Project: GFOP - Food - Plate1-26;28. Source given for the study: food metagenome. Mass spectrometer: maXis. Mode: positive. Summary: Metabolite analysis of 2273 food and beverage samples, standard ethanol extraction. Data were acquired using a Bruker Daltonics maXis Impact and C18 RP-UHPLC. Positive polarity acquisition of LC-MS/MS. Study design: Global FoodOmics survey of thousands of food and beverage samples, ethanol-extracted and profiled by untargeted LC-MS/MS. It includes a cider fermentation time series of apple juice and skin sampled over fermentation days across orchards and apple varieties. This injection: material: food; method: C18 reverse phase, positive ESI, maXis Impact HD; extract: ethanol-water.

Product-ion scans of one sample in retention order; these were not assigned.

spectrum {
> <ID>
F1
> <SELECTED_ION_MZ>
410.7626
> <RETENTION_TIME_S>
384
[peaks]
'355.218' '132'
'339.209' '50'
'338.211' '161'
'337.205' '999'
'320.207' '55'
'319.194' '185'
'216.978' '52'
'163.011' '73'
'124.999' '105'
'86.096' '92'
}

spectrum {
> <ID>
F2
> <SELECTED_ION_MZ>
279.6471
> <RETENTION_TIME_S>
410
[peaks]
'228.979' '171'
'216.979' '375'
'198.967' '322'
'190.963' '153'
'184.073' '999'
'180.956' '275'
'172.951' '191'
'167.022' '84'
'162.946' '124'
'154.941' '225'
'149.012' '163'
'139.031' '149'
'136.930' '209'
'131.001' '238'
'125.000' '270'
'112.991' '161'
'104.106' '533'
'86.097' '107'
}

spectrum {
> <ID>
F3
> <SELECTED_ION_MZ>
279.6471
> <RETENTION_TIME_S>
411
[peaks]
'228.980' '188'
'216.979' '365'
'198.968' '242'
'190.962' '162'
'184.073' '999'
'180.958' '343'
'172.952' '233'
'162.946' '169'
'154.941' '261'
'149.013' '222'
'139.031' '225'
'136.930' '165'
'133.063' '166'
'131.001' '312'
'124.998' '114'
'112.991' '170'
'104.107' '447'
'86.099' '121'
}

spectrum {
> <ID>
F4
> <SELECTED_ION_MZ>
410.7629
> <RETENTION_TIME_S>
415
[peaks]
'355.216' '153'
'339.213' '33'
'338.208' '222'
'337.205' '999'
'319.195' '217'
'216.974' '47'
'184.072' '45'
'181.024' '44'
'180.958' '35'
'163.015' '158'
'124.999' '100'
'86.095' '40'
}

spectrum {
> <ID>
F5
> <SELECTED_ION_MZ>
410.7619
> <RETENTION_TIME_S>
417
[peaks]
'356.218' '45'
'355.216' '219'
'338.208' '166'
'337.205' '999'
'319.193' '192'
'258.039' '36'
'250.110' '33'
'216.981' '30'
'198.965' '54'
'184.073' '68'
'163.016' '165'
'125.001' '86'
'86.096' '54'
}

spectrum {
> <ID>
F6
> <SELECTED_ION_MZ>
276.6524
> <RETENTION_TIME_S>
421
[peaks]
'228.977' '182'
'216.976' '352'
'210.968' '215'
'198.967' '283'
'195.079' '178'
'190.963' '274'
'184.074' '999'
'180.957' '141'
'172.949' '168'
'167.087' '225'
'167.043' '125'
'154.941' '298'
'149.011' '305'
'136.930' '378'
'131.002' '152'
'124.999' '237'
'112.991' '164'
'104.109' '415'
}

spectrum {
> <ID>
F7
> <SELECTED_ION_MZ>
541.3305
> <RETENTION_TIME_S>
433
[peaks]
'541.329' '102'
'539.319' '999'
'486.265' '30'
'485.264' '200'
'184.072' '54'
'146.983' '35'
'104.106' '63'
}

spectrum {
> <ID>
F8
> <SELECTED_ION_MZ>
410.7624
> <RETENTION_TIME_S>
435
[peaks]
'356.218' '34'
'355.214' '204'
'339.212' '45'
'338.209' '204'
'337.205' '999'
'319.193' '131'
'216.980' '34'
'198.968' '42'
'184.072' '59'
'181.029' '38'
'180.956' '31'
'163.016' '116'
'124.999' '60'
'86.097' '68'
}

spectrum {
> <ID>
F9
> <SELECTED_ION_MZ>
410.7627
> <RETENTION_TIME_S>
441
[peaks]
'356.218' '35'
'355.214' '189'
'338.208' '201'
'337.205' '999'
'319.197' '147'
'216.976' '35'
'198.970' '39'
'184.074' '64'
'163.016' '92'
'125.000' '74'
}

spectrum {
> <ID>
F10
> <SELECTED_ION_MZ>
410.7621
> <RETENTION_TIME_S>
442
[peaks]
'356.219' '43'
'355.216' '154'
'341.195' '31'
'339.213' '31'
'338.208' '166'
'337.205' '999'
'320.197' '30'
'319.195' '208'
'216.977' '53'
'184.073' '72'
'163.016' '114'
'124.998' '101'
'86.098' '59'
}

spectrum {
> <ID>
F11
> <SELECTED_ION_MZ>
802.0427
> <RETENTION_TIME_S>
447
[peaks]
'802.042' '115'
'746.477' '187'
'745.479' '635'
'623.498' '43'
'622.488' '319'
'621.484' '716'
'600.510' '105'
'599.502' '270'
'503.334' '117'
'502.796' '45'
'502.330' '432'
'465.234' '67'
'263.239' '53'
'245.230' '49'
'184.075' '82'
'164.991' '111'
'146.981' '999'
'86.096' '124'
}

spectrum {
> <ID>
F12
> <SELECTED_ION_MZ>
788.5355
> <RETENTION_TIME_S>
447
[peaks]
'785.583' '93'
'784.576' '64'
'502.325' '79'
'186.078' '150'
'185.076' '300'
'184.073' '999'
}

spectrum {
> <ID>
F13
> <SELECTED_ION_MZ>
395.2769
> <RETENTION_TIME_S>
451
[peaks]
'395.274' '614'
'336.193' '134'
'335.188' '999'
'331.212' '194'
'317.177' '470'
'313.208' '60'
'184.073' '93'
'181.024' '55'
'163.014' '121'
'136.997' '58'
'124.998' '76'
'86.096' '59'
}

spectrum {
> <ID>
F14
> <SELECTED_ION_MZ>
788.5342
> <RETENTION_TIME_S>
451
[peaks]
'785.578' '81'
'784.582' '64'
'502.330' '78'
'500.316' '35'
'306.279' '99'
'186.076' '192'
'185.076' '314'
'184.073' '999'
}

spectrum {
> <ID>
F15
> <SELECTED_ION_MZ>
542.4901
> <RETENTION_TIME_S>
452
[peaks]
'542.488' '999'
'478.330' '63'
'353.201' '49'
'335.187' '60'
'326.309' '68'
'201.168' '65'
'200.163' '541'
'182.154' '41'
}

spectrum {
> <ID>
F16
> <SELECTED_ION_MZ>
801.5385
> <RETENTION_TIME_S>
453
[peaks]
'801.542' '114'
'747.485' '68'
'746.487' '320'
'745.478' '994'
'622.489' '350'
'621.483' '999'
'621.404' '63'
'601.503' '43'
'600.507' '217'
'599.502' '521'
'503.337' '140'
'502.327' '403'
'465.239' '71'
'443.252' '50'
'184.070' '64'
'164.993' '121'
'146.982' '870'
'86.097' '101'
}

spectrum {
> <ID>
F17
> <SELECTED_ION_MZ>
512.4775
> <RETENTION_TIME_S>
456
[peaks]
'512.478' '999'
'495.462' '47'
'494.479' '41'
'400.388' '107'
'383.366' '43'
'326.311' '66'
'171.157' '127'
'170.155' '609'
'113.100' '47'
}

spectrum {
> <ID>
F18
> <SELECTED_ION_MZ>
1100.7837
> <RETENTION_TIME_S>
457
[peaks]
'806.559' '123'
'805.555' '439'
'804.552' '999'
'747.488' '33'
'746.482' '89'
'745.482' '177'
'622.492' '47'
'621.486' '133'
'599.502' '34'
'146.980' '72'
}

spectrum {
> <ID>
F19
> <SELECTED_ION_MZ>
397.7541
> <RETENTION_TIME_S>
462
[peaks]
'353.198' '91'
'336.192' '256'
'335.188' '999'
'331.215' '211'
'318.186' '103'
'317.176' '517'
'313.203' '69'
'184.070' '126'
'181.027' '56'
'180.959' '45'
'163.016' '102'
'124.999' '203'
}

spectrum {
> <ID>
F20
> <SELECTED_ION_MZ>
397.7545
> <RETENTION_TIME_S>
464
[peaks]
'336.196' '178'
'335.190' '999'
'332.220' '60'
'331.214' '236'
'318.187' '123'
'317.177' '617'
'313.208' '86'
'184.070' '92'
'163.014' '188'
'124.999' '125'
'86.097' '67'
}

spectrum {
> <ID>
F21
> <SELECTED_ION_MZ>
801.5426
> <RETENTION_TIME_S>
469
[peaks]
'801.542' '69'
'747.485' '50'
'746.477' '216'
'745.478' '745'
'623.488' '44'
'622.489' '278'
'621.486' '818'
'600.506' '104'
'599.503' '370'
'503.332' '96'
'502.331' '290'
'502.274' '55'
'465.239' '64'
'263.238' '37'
'184.075' '91'
'164.993' '84'
'146.980' '999'
'86.098' '72'
}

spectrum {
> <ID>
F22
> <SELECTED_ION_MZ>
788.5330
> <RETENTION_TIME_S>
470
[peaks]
'785.579' '77'
'784.578' '55'
'502.331' '37'
'186.077' '170'
'185.076' '304'
'184.073' '999'
'124.999' '34'
}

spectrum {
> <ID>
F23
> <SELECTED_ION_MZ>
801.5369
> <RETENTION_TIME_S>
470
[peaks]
'801.543' '88'
'746.480' '237'
'745.478' '976'
'661.422' '37'
'623.502' '39'
'622.490' '287'
'621.485' '999'
'600.506' '174'
'599.504' '430'
'503.336' '109'
'502.328' '357'
'465.234' '78'
'443.250' '39'
'263.236' '82'
'184.075' '55'
'164.989' '85'
'146.981' '848'
'86.098' '54'
}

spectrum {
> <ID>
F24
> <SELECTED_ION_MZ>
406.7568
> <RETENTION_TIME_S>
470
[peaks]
'355.215' '118'
'338.209' '128'
'337.202' '999'
'335.189' '73'
'319.195' '200'
'317.182' '68'
'216.975' '48'
'198.970' '56'
'184.075' '55'
'163.013' '102'
'124.999' '108'
'86.097' '50'
}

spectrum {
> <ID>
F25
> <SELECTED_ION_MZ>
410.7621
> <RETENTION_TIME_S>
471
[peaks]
'355.215' '152'
'338.209' '220'
'337.205' '999'
'320.196' '48'
'319.193' '181'
'216.978' '40'
'184.073' '64'
'163.015' '125'
'124.999' '107'
'86.097' '42'
}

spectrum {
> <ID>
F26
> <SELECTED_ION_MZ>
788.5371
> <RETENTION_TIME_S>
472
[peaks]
'785.578' '74'
'784.571' '47'
'502.330' '37'
'186.077' '186'
'185.076' '274'
'184.073' '999'
'125.000' '32'
}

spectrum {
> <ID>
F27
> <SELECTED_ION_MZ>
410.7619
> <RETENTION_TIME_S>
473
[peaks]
'355.216' '136'
'338.208' '190'
'337.205' '999'
'335.188' '31'
'319.194' '167'
'216.979' '33'
'184.074' '44'
'163.015' '125'
'125.000' '80'
'86.097' '35'
}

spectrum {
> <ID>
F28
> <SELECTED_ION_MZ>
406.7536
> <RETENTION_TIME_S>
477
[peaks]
'355.212' '186'
'338.210' '103'
'337.206' '999'
'319.196' '157'
'257.102' '53'
'184.068' '42'
'163.013' '55'
'124.997' '69'
'86.098' '46'
}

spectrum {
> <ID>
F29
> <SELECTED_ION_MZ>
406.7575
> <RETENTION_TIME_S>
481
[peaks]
'355.218' '192'
'338.210' '151'
'338.172' '55'
'337.206' '999'
'333.153' '72'
'319.193' '194'
'184.072' '91'
'163.013' '166'
'124.999' '153'
'86.096' '72'
}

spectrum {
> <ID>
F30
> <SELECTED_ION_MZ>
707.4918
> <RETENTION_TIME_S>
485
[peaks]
'707.494' '999'
'563.495' '60'
'291.231' '49'
'184.070' '94'
'133.086' '39'
}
